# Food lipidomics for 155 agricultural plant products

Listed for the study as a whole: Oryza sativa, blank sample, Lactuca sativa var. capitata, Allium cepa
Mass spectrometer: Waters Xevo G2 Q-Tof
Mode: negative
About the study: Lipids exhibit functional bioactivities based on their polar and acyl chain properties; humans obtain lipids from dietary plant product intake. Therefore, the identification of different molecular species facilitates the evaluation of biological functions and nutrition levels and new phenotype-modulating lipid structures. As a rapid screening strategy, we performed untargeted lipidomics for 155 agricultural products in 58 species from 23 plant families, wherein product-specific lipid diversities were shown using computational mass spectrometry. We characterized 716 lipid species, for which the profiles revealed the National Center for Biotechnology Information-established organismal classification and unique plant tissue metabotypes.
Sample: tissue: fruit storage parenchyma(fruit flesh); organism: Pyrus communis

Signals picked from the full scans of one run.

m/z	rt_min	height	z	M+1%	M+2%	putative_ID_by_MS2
1478.021	4.04	8.5e2	1	39	-
685.480	4.05	1.5e3	1	42	-
978.601	4.07	2.2e3	-	-	-
951.582	4.07	1.8e3	-	-	-
915.607	4.07	1.3e3	1	62	-
829.579	4.07	5.2e2	-	-	-
961.612	4.09	9.8e3	1	53	20
953.582	4.09	8.3e2	-	-	-
1075.584	4.09	6.4e2	-	-	-
843.552	4.11	7.0e2	-	-	-
693.454	4.12	7.0e2	-	-	-
987.628	4.13	7.8e3	1	50	21
816.543	4.13	6.5e2	-	-	-
786.523	4.14	1.1e3	-	-	-
941.618	4.14	9.5e2	1	48	-
1101.617	4.14	8.6e2	1	60	-
979.603	4.14	8.0e2	-	-	-
773.542	4.14	6.5e2	-	-	-
158.976	4.14	6.0e2	-	-	-
977.599	4.15	1.2e3	-	-	-
786.537	4.15	9.4e2	1	66	-
695.467	4.15	8.6e2	-	-	-
792.533	4.16	7.9e2	1	79	-
743.550	4.17	5.3e2	-	-	-
714.508	4.21	4.0e4	1	43	12	PE 34:2, C39H74NO8P [M-H]-
802.560	4.21	1.6e4	1	44	13
823.558	4.21	6.6e3	1	65	22
1430.028	4.21	1.7e3	-	-	-
840.551	4.21	1.4e3	1	50	-
1493.070	4.21	1.3e3	-	-	-
1432.033	4.21	7.8e2	-	-	-
813.529	4.22	1.5e3	-	-	-
1472.064	4.22	1.5e3	1	89	-
1498.082	4.24	5.6e2	-	-	-
828.576	4.28	1.3e4	1	48	13
740.523	4.28	8.5e3	1	44	18	PE 36:3, C41H76NO8P [M-H]-
769.554	4.28	7.5e2	-	-	-
917.607	4.30	8.5e2	-	-	-
845.562	4.30	7.7e2	-	-	-
768.545	4.30	5.8e2	-	-	-
963.629	4.31	4.3e3	1	61	-
953.601	4.32	1.6e3	1	56	-
818.555	4.32	9.2e2	-	-	-
180.839	4.32	7.3e2	-	-	-
820.553	4.32	6.4e2	-	-	-
980.608	4.33	1.5e3	1	55	-
818.545	4.36	9.0e2	-	-	-
845.571	4.36	1.0e3	-	-	-
812.542	4.37	1.1e3	-	-	-
880.532	4.37	5.2e2	-	-	-
819.550	4.38	8.4e2	1	54	-
693.447	4.38	8.3e2	-	-	-
670.458	4.38	6.0e2	-	-	-
1006.636	4.39	9.8e2	-	-	-
799.564	4.39	6.7e2	-	-	-
795.567	4.39	6.2e2	-	-	-
813.546	4.39	5.2e2	-	-	-
728.523	4.39	1.6e3	-	-	-
176.844	4.39	1.0e3	-	-	-
109.044	4.39	5.8e2	-	-	-
180.840	4.39	8.4e2	-	-	-
800.554	4.39	7.0e2	-	-	-
991.658	4.39	6.7e2	-	-	-
799.554	4.40	7.9e2	-	-	-
979.619	4.40	6.1e2	-	-	-
669.452	4.41	1.4e3	-	-	-
729.530	4.41	7.6e2	-	-	-
696.467	4.42	5.4e2	-	-	-
1006.633	4.43	7.0e2	1	62	-
989.644	4.44	3.6e3	1	60	-
695.467	4.44	1.4e3	-	-	-
728.522	4.44	8.5e2	-	-	-
821.560	4.44	5.7e2	-	-	-
693.450	4.44	5.9e2	1	44	-
821.576	4.44	5.3e2	-	-	-
979.603	4.45	9.9e2	-	-	-
816.560	4.45	9.6e2	-	-	-
805.579	4.46	5.2e3	1	27	-
842.568	4.46	1.5e3	1	49	-
825.570	4.47	5.6e3	1	43	18
716.524	4.47	4.8e3	1	42	-
794.548	4.49	7.0e2	-	-	-
804.575	4.51	9.5e3	-	-	-
815.561	4.51	2.6e3	-	-	-
691.429	4.52	9.8e2	-	-	-
744.544	4.52	7.4e2	1	43	-
814.562	4.54	4.7e3	-	-	-
821.560	4.54	1.2e3	-	-	-
133.013	4.55	1.2e3	-	-	-
816.572	4.55	8.6e2	-	-	-
832.588	4.57	6.9e2	-	-	-
847.588	4.57	5.9e2	-	-	-
794.535	4.57	5.9e2	-	-	-
821.567	4.57	1.1e3	1	55	-
816.557	4.57	8.0e2	-	-	-
744.552	4.59	8.3e2	-	-	-
848.591	4.59	6.0e2	-	-	-
830.592	4.60	6.0e3	-	-	-	PC 36:2, C44H84NO8P [M+HCOO]-
671.465	4.60	7.1e2	-	-	-
826.560	4.60	6.9e2	-	-	-
742.539	4.62	5.9e3	1	46	-
831.596	4.62	3.5e3	1	27	-
815.568	4.62	1.4e3	-	-	-
847.592	4.63	8.8e2	-	-	-
176.845	4.63	8.9e2	-	-	-
732.453	4.63	6.0e2	-	-	-
829.579	4.63	5.8e2	-	-	-
848.577	4.63	5.8e2	-	-	-
820.569	4.63	6.6e2	-	-	-
115.002	4.63	5.9e2	-	-	-
828.571	4.64	8.3e2	-	-	-
669.454	4.65	1.3e3	-	-	-
847.578	4.65	8.8e2	-	-	-
692.438	4.67	5.3e2	-	-	-
768.555	4.67	9.8e2	1	47	-
598.523	4.68	1.1e3	1	46	-
832.605	4.68	8.1e2	-	-	-
696.465	4.68	6.4e2	-	-	-
581.527	4.69	3.2e3	1	47	-
109.040	4.69	7.1e2	-	-	-
696.509	4.69	6.1e2	-	-	-
856.609	4.69	5.7e2	1	71	-
815.560	4.69	8.9e2	-	-	-
158.975	4.70	1.2e3	-	-	-
691.442	4.70	9.5e2	-	-	-
993.678	4.70	5.7e2	-	-	-
991.660	4.71	2.5e3	-	-	-
847.590	4.71	7.2e2	-	-	-
1008.655	4.71	6.2e2	1	45	-
992.660	4.72	1.3e3	-	-	-
670.454	4.73	6.6e2	-	-	-
671.463	4.74	8.1e2	1	46	-
829.583	4.74	6.7e2	-	-	-
696.484	4.74	6.6e2	-	-	-
827.588	4.74	1.4e3	-	-	-
829.577	4.74	7.5e2	-	-	-
944.581	4.74	5.4e2	-	-	-
991.686	4.76	7.9e2	-	-	-
828.584	4.76	1.4e3	-	-	-
815.562	4.77	6.1e2	-	-	-
844.580	4.77	5.4e2	-	-	-
817.578	4.78	8.6e2	-	-	-
802.572	4.80	7.2e2	-	-	-
805.589	4.81	7.2e2	-	-	-
974.616	4.82	7.8e2	-	-	-
860.647	4.82	2.5e3	1	61	-
877.633	4.82	1.8e3	1	51	15
814.648	4.82	1.5e3	-	-	-
851.614	4.82	8.1e2	-	-	-
815.638	4.82	6.5e2	1	45	-
696.474	4.82	6.3e2	-	-	-
850.618	4.82	1.6e3	1	53	-
975.637	4.82	7.0e2	-	-	-
178.840	4.83	1.3e3	-	-	-
158.976	4.83	1.1e3	-	-	-
816.579	4.84	2.0e3	-	-	-
180.839	4.84	8.9e2	-	-	-
816.570	4.85	1.4e3	-	-	-
693.449	4.85	6.6e2	-	-	-
1017.672	4.86	8.1e2	-	-	-
115.000	4.87	6.2e2	-	-	-
830.586	4.88	1.0e3	-	-	-
670.454	4.88	6.2e2	-	-	-
804.581	4.88	5.8e2	-	-	-
814.563	4.88	5.5e2	-	-	-
830.599	4.89	7.6e2	-	-	-
802.569	4.89	5.3e2	-	-	-
180.842	4.89	5.7e2	-	-	-
176.843	4.90	1.2e3	-	-	-
744.556	4.90	6.2e2	-	-	-
695.470	4.90	1.3e3	-	-	-
831.599	4.91	5.2e2	-	-	-
817.577	4.92	6.1e2	-	-	-
804.572	4.92	5.4e2	-	-	-
669.452	4.94	1.4e3	-	-	-
671.467	4.94	6.8e2	-	-	-
697.481	4.95	9.8e2	-	-	-
176.845	4.95	8.3e2	-	-	-
695.463	4.96	1.2e3	1	52	-
670.455	4.96	7.7e2	-	-	-
219.844	4.96	5.7e2	-	-	-
833.613	4.96	9.6e2	-	-	-
691.435	4.96	7.2e2	1	44	-
842.623	4.98	1.4e3	-	-	-
859.622	4.98	6.1e2	-	-	-
180.839	4.98	1.0e3	-	-	-
693.456	4.99	6.6e2	1	61	-
830.590	5.00	6.0e2	-	-	-
133.014	5.00	7.5e2	-	-	-
832.608	5.01	1.7e3	-	-	-
671.471	5.01	8.5e2	-	-	-
816.572	5.01	7.7e2	-	-	-
842.595	5.01	9.5e2	-	-	-
814.558	5.02	5.6e2	1	25	-
866.637	5.03	8.2e2	-	-	-
696.468	5.03	7.7e2	-	-	-
988.636	5.04	9.0e2	1	84	-
109.040	5.04	5.8e2	-	-	-
865.635	5.04	1.4e3	-	-	-
891.656	5.05	2.2e3	1	40	21
